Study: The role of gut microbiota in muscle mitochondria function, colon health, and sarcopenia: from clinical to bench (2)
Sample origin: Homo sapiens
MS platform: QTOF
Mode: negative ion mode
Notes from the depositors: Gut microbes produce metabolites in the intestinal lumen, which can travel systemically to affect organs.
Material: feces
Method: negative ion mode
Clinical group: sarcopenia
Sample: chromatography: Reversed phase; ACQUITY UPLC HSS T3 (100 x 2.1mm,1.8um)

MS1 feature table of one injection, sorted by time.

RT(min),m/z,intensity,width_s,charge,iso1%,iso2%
9.91,546.250,6.0e2,3,-,-,-
9.91,475.338,5.6e2,3,-,-,-
9.92,412.342,7.7e2,2,-,-,-
9.93,59.015,9.0e2,4,-,-,-
9.93,696.554,5.8e2,2,-,-,-
9.94,409.250,4.7e2,3,-,-,-
9.95,411.273,1.1e3,3,-,-,-
9.95,387.230,5.7e2,3,-,-,-
9.95,595.284,3.3e2,3,-,-,-
9.96,507.366,3.2e2,5,-,-,-
9.98,585.349,5.2e2,6,-,-,-
9.99,640.290,2.9e2,4,-,-,-
10.00,357.043,5.9e2,12,-,-,-
10.01,227.201,4.8e2,21,-,-,-
10.02,225.185,1.4e3,3,-,-,-
10.02,983.988,3.0e2,4,-,-,-
10.02,141.016,3.0e2,8,-,-,-
10.03,265.147,9.7e2,7,-,-,-
10.03,297.152,3.3e2,5,-,-,-
10.04,249.963,3.9e2,41,-,-,-
10.05,271.226,4.6e2,2,-,-,-
10.06,201.906,5.2e2,42,-,-,-
10.06,158.908,2.4e2,3,-,-,-
10.09,382.220,1.4e3,4,-,-,-
10.09,379.245,8.7e2,5,-,-,-
10.09,595.492,5.9e2,2,-,-,-
10.09,101.925,5.6e2,10,-,-,-
10.09,355.201,3.9e2,3,-,-,-
10.09,138.891,3.4e2,2,-,-,-
10.10,155.865,1.3e3,6,-,-,-
10.10,397.166,4.3e2,2,-,-,-
10.11,433.217,3.3e2,3,-,-,-
10.13,253.793,9.4e2,7,-,-,-
10.14,255.791,6.2e2,7,-,-,-
10.17,248.903,3.0e2,6,-,-,-
10.17,174.967,2.8e2,11,-,-,-
10.20,1036.991,6.9e2,233,-,-,-
10.21,983.989,3.3e2,9,-,-,-
10.22,251.201,1.8e3,4,1,18,-
10.22,199.850,2.9e2,7,-,-,-
10.24,507.312,4.6e2,8,-,-,-
10.26,471.346,3.2e2,2,-,-,-
10.28,253.793,8.1e2,9,-,-,-
10.31,255.790,5.8e2,8,-,-,-
10.31,275.201,4.2e2,2,-,-,-
10.33,311.168,3.6e2,26,-,-,-
10.37,248.904,3.6e2,5,-,-,-
10.38,235.820,3.6e2,2,-,-,-
10.40,59.015,1.7e3,4,-,-,-
10.40,334.250,9.8e2,4,-,-,-
10.40,138.890,7.1e2,4,-,-,-
10.40,453.193,4.4e2,3,-,-,-
10.40,358.294,3.6e2,3,-,-,-
10.40,239.201,1.0e3,4,-,-,-
10.41,301.216,5.7e2,3,-,-,-
10.42,114.990,2.9e2,3,-,-,-
10.45,174.967,3.2e2,9,-,-,-
10.45,469.911,2.7e2,5,-,-,-
10.46,212.910,4.7e2,44,-,-,-
10.47,786.839,2.5e2,3,-,-,-
10.50,101.925,4.2e2,20,-,-,-
10.52,313.193,3.9e2,3,-,-,-
10.52,377.141,2.5e2,2,-,-,-
10.55,138.890,8.4e2,6,-,-,-
10.55,59.014,8.4e2,4,-,-,-
10.55,160.939,3.7e2,5,-,-,-
10.55,453.193,7.2e2,3,-,-,-
10.56,285.242,4.6e2,3,-,-,-
10.59,271.227,4.9e2,4,-,-,-
10.59,235.820,3.5e2,8,-,-,-
10.60,255.791,4.3e2,2,-,-,-
10.61,212.910,3.7e2,15,-,-,-
10.63,253.794,4.8e2,5,-,-,-
10.63,227.201,4.8e2,2,-,-,-
10.63,155.865,4.5e2,8,-,-,-
10.64,770.861,4.3e2,155,-,-,-
10.65,955.968,4.1e2,19,-,-,-
10.66,360.266,1.4e3,3,-,-,-
10.66,387.285,8.4e2,3,-,-,-
10.66,362.263,6.2e2,2,-,-,-
10.69,654.306,3.0e2,5,-,-,-
10.70,101.924,3.2e2,4,-,-,-
10.73,357.279,4.2e2,7,-,-,-
10.74,441.295,8.9e2,8,-,-,-
10.74,378.300,4.6e2,3,-,-,-
10.74,103.977,3.4e2,3,-,-,-
10.76,327.231,7.7e2,3,-,-,-
10.76,983.989,3.7e2,41,-,-,-
10.76,113.926,3.1e2,3,-,-,-
10.77,114.989,2.9e2,5,-,-,-
10.77,155.865,2.4e2,4,-,-,-
10.78,599.365,7.9e2,15,1,37,-
10.78,303.232,6.9e2,3,-,-,-
10.80,483.240,5.1e2,6,-,-,-
10.82,253.216,1.7e3,4,1,19,-
10.82,138.890,3.3e2,8,-,-,-
10.84,160.938,2.4e2,3,-,-,-
10.84,174.967,3.7e2,7,-,-,-
10.87,309.278,3.6e2,5,-,-,-
10.89,253.793,4.5e2,5,-,-,-
